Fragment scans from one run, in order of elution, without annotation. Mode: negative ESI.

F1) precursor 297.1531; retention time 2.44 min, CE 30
162.1075 4
212.9593 6
212.9725 9
216.2545 2
273.1708 3
297.1529 100

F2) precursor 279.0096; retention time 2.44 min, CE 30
99.0730 6
122.1331 6
128.0092 100
200.0351 7

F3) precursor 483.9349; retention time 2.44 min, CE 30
61.9872 100
97.1246 78
130.1470 77
167.8958 75
169.8288 78
234.1753 82
292.1561 88

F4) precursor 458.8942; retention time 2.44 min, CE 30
55.9592 9
98.0262 10
157.9088 9
205.1034 9
206.1717 9
210.7866 100
391.2167 9

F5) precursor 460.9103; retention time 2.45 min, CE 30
65.3457 25
123.4286 23
124.6365 25
127.2049 22
130.8808 25
174.2496 23
214.6502 100
228.3451 30
302.6040 38
409.1364 29
458.8213 28

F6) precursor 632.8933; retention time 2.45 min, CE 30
67.0085 18
88.0227 18
100.9325 45
115.9197 100
129.0698 18
139.1639 18
158.9749 38
236.2558 21
335.9826 20

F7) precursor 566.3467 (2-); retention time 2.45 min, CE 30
82.4836 8
86.5605 9
95.0281 9
116.7209 10
164.7591 9
199.0489 10
214.4430 42
226.9572 10
237.4966 9
281.2488 100
302.5909 11
546.6763 12
1056.2734 13

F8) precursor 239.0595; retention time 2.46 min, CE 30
91.0210 5
223.0280 100

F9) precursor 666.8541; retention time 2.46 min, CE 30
100.9326 54
115.9195 100
139.8181 17
158.9745 65
162.0600 20
166.0441 17
246.0321 19
443.9574 22

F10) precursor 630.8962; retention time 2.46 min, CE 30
115.9196 18
158.9746 11
200.0337 9
202.0133 8
210.2138 100
210.2264 29
247.7361 8
364.8179 8
386.2319 10
440.0560 9

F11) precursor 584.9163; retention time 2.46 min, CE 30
82.8832 7
115.9198 21
148.1374 9
158.9749 9
174.8773 6
202.0418 8
210.2245 100
217.9444 7
371.8412 7
380.0422 7
500.0153 8
528.6603 7

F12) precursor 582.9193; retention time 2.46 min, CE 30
50.9264 66
64.9758 73
64.9871 63
100.9327 100
101.0818 57
112.1353 62
115.9198 72
142.1322 63
494.4719 74
513.3577 66

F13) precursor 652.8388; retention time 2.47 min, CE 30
63.0864 18
67.9780 15
86.9767 16
100.9326 43
115.9197 100
158.9746 31
356.3970 15
424.2149 17
427.2646 16
588.1829 18

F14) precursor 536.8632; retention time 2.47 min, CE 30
75.0694 77
78.9179 83
192.8692 89
209.9301 98
239.8827 100
318.2555 86
318.3475 87
356.7975 92
403.0219 93
408.3753 99
474.7424 89

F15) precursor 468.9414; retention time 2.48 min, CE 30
61.9764 89
94.1299 84
96.1347 85
187.8207 84
203.0825 75
356.2490 72
364.6823 100
447.5290 82

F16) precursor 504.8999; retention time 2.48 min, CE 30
61.9317 76
74.9706 89
97.8868 76
120.0181 95
162.0789 91
277.1846 80
388.0390 100
424.0583 83
498.5768 85

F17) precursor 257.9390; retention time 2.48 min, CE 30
56.9697 4
92.9806 3
105.0620 4
119.1213 4
128.0088 6
223.1583 4
257.9389 100

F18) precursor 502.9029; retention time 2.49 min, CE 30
84.9859 19
117.9128 19
200.0771 21
212.0117 72
212.0245 100
313.2129 23
338.2695 22
397.8110 24
431.1579 22

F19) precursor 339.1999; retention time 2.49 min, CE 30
132.0984 4
210.1712 60
221.9397 4
242.1579 4
279.1701 3
339.1998 100

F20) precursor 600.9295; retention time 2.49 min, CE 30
153.1157 72
162.0612 75
164.9377 69
184.0684 70
337.2903 84
360.9292 71
421.3462 85
426.7871 72
436.8270 100
441.0387 72
516.2436 82
576.8458 81
592.2116 71

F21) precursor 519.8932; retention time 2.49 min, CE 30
61.9873 100
81.9873 18
95.8666 16
104.8899 18
122.1462 20
131.1351 20
159.1259 18
469.2588 19

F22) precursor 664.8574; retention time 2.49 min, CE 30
57.9905 27
62.9071 32
64.0144 27
70.9329 27
88.9038 33
100.9326 100
115.9196 99
158.9747 72
161.9715 24
176.7874 28
259.9952 32
339.0991 31
349.0444 30
354.3402 28
440.3578 32

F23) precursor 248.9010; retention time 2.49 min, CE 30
248.9428 1
248.9731 100
248.9972 1
249.0037 1
249.0455 1

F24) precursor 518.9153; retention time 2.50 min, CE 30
126.8780 8
160.8400 9
180.1585 8
200.8622 8
210.1676 34
210.1804 100

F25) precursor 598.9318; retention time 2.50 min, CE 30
68.9657 6
107.9057 6
115.9196 9
144.9383 5
210.1844 100
273.7444 6
280.9062 6
311.0267 7
376.3952 6
378.2531 6

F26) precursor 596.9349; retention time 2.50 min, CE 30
70.9241 100
103.8982 81
131.0412 78
278.1594 86
363.2530 90

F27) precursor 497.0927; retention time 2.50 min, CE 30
50.4337 18
62.8456 21
63.3013 23
66.7769 20
75.7415 18
79.3181 20
89.4852 20
103.3490 17
115.3895 20
128.4249 20
137.7562 20
139.9259 20
158.9922 20
213.6087 100
234.5632 18
251.5046 18
263.1890 17
302.5963 31
328.6019 19

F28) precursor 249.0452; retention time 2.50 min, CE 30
248.8977 1
248.9424 1
248.9731 100
249.0032 1

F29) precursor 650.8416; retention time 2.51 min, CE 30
55.9280 32
80.9648 25
100.9325 58
115.9197 100
125.0962 71
158.9745 34
162.0597 31
179.2059 26
183.2194 24
201.1126 34
201.8806 24
216.9371 24
236.0355 25
241.2166 32
288.1118 29
330.7746 24
386.3317 25
413.4563 25
448.3332 24
487.0615 28
512.5249 29
573.6273 27

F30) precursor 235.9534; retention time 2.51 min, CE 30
61.9873 100
103.9190 14
150.1447 9
213.2404 60

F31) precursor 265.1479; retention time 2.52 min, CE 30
55.9331 6
69.8907 5
96.9591 11
105.9118 6
118.0763 7
162.0401 7
190.0703 6
265.1476 100

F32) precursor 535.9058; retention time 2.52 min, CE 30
61.9873 27
76.0560 7
87.0348 7
94.0267 6
121.1328 6
123.1669 6
210.1306 100
290.3333 7
319.2643 6
377.8526 7
387.0805 8
387.4527 7
464.3810 6
472.7897 8
486.5070 6
502.0061 7
516.8847 7

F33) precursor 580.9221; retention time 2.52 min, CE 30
100.9327 100
127.0935 81
135.1051 91
140.1723 86
186.9880 85
195.9624 92

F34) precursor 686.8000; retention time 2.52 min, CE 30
51.0473 8
100.9326 10
115.9196 16
158.9752 8
210.1458 100
210.1586 41
279.2867 9
445.0836 10

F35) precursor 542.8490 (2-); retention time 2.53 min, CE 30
86.4390 24
87.0262 22
105.8076 22
108.9061 23
136.7959 24
153.0679 22
173.5932 21
181.9388 23
210.9361 22
214.4429 100
214.4548 37
255.2329 82
256.2367 100
257.2398 74
258.2420 27
288.5142 22
302.6015 41
380.2369 24
440.3470 33
440.3820 24
482.3168 47
954.4549 24

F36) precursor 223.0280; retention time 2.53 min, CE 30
58.0151 1
125.9222 1
223.0279 100

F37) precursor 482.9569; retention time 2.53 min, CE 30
50.1817 27
54.7749 29
58.6133 27
66.3187 22
74.2551 24
76.4303 27
78.4469 30
87.1187 27
109.6367 25
117.7390 28
198.9604 29
202.7769 25
214.4373 100
214.4498 45
302.5992 52

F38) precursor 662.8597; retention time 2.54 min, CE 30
88.9762 62
100.9321 61
115.9197 100
192.0276 67
436.9897 61
555.3047 66
618.4720 73

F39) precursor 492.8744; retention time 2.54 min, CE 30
50.4332 7
52.1142 8
54.4202 8
62.1413 8
74.5286 7
105.2067 8
140.2308 9
185.4479 9
193.5050 8
210.8638 100
261.3250 9
302.5886 16
302.6066 19
306.4801 10
321.3942 10

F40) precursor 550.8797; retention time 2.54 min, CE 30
106.0009 86
114.9920 79
195.9316 76
258.1403 85
442.0693 88
530.8012 100

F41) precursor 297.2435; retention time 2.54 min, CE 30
64.9897 14
74.8833 16
135.0677 13
153.9068 14
162.0548 16
297.2430 100

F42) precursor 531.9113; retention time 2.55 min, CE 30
50.0632 42
58.9981 48
61.9873 100
125.8921 42
138.8524 45
253.0232 40
297.1406 42
304.7459 42
321.2677 45
442.9305 42
508.2592 48

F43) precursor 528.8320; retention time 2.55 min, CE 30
91.0649 94
176.1629 94
187.9536 84
250.8801 82
275.2142 92
432.2953 94
490.9095 100

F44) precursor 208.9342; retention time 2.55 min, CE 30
50.9873 48
58.0828 43
112.9846 100
121.0285 65
149.9938 67
151.0865 46
156.0476 42
163.0716 44
176.9160 56

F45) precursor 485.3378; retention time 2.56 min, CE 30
56.9427 9
61.9873 35
70.0891 10
101.8525 11
120.1521 10
152.9638 10
288.2926 100
424.0771 11

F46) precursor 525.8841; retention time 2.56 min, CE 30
61.9873 100
84.9973 41
104.9880 39
110.9422 42
114.0311 41
143.8187 38
162.0533 42
263.7344 47
312.1848 42
399.7178 40
477.1163 44

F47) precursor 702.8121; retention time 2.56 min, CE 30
61.9946 39
76.0157 38
100.0775 40
111.9993 35
113.8447 39
115.9197 100
137.1733 38
145.9286 34
158.9749 52
201.8485 36
291.0578 46
296.9728 37
412.8147 50
538.8010 48
699.6847 50

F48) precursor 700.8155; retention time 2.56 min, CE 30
68.0713 6
80.0227 6
100.9327 12
115.9198 12
151.0365 6
158.9743 9
210.1542 19
210.1651 100
254.1334 7
663.1793 7

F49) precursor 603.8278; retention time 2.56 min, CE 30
61.9831 8
61.9873 23
67.9251 6
124.0536 7
164.8374 7
210.2633 100
217.0236 7
269.2391 8
433.7078 8
453.8275 8

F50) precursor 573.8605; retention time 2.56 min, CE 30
61.9873 17
96.9874 5
129.1631 5
144.8161 5
224.0690 7
288.2927 100
289.2960 21
325.7108 7
390.9972 5
424.3777 6

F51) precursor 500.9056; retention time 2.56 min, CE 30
108.9192 79
121.0402 100
124.9900 78
158.0570 82
162.8760 83
352.8093 76
380.0306 83
456.8562 90

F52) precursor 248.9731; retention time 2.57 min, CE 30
248.9009 1
248.9424 1
248.9731 100
249.0032 1

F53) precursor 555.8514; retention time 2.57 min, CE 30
61.9873 36
73.0615 8
112.9246 8
162.0471 8
210.8525 100
234.2107 9
414.4381 9
543.1749 9

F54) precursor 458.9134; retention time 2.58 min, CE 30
59.9881 94
72.0656 99
96.8630 93
191.9133 89
213.1758 85
336.8073 94
341.7223 89
417.1314 100

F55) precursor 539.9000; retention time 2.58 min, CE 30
224.0691 8
255.2329 100
480.3095 11

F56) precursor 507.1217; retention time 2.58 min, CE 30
82.9043 6
84.0056 5
84.9751 6
113.8736 5
210.1933 100
223.0276 7
227.0647 7
281.2489 8
305.7273 6
398.3632 5
439.6658 5
454.2058 6

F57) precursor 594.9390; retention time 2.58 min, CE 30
198.8316 65
447.4818 98
536.0341 100
543.0128 71

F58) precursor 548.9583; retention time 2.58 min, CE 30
169.1579 85
294.7577 98
410.8477 100
487.3987 92

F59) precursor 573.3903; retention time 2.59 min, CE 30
61.9873 4
224.0690 5
242.0796 3
288.2926 100
464.3311 2
513.3710 9

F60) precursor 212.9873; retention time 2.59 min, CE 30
103.0479 3
112.9847 31
118.9230 12
123.9176 4
126.8434 4
128.0092 100
133.1515 4
168.9888 34
172.1054 4
176.9486 4
180.9062 9

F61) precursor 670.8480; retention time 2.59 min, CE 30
100.9326 49
115.9196 100
150.0008 45
162.0475 64
175.0144 45
318.1645 47
482.2081 53
497.2572 49
657.2160 53

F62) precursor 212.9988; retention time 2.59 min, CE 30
50.9875 4
68.9947 6
112.9846 33
118.9233 14
128.0092 100
163.1976 4
168.9885 36
176.9487 8
177.9024 5
180.9061 7
209.1974 4

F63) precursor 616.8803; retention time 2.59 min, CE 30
69.1013 11
100.9323 25
115.9196 18
158.9749 11
180.0265 11
210.1128 84
210.1257 100
220.8889 11
247.8012 11
264.7861 11
445.9926 12
498.6541 14
555.4045 15
599.1916 14

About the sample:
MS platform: Thermo Q Exactive HF-X Orbitrap
Study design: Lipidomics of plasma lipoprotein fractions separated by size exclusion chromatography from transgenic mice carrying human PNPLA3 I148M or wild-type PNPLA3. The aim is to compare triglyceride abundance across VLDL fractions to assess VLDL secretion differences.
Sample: method: reversed phase C30, polarity switching; run type: pooled QC; sample source: Plasma VLDL Fraction; sec fraction: QC Pool; chromatography: Reversed phase; Thermo Accucore C30 (150 x 2.1 mm, 2.6 µm)
Project: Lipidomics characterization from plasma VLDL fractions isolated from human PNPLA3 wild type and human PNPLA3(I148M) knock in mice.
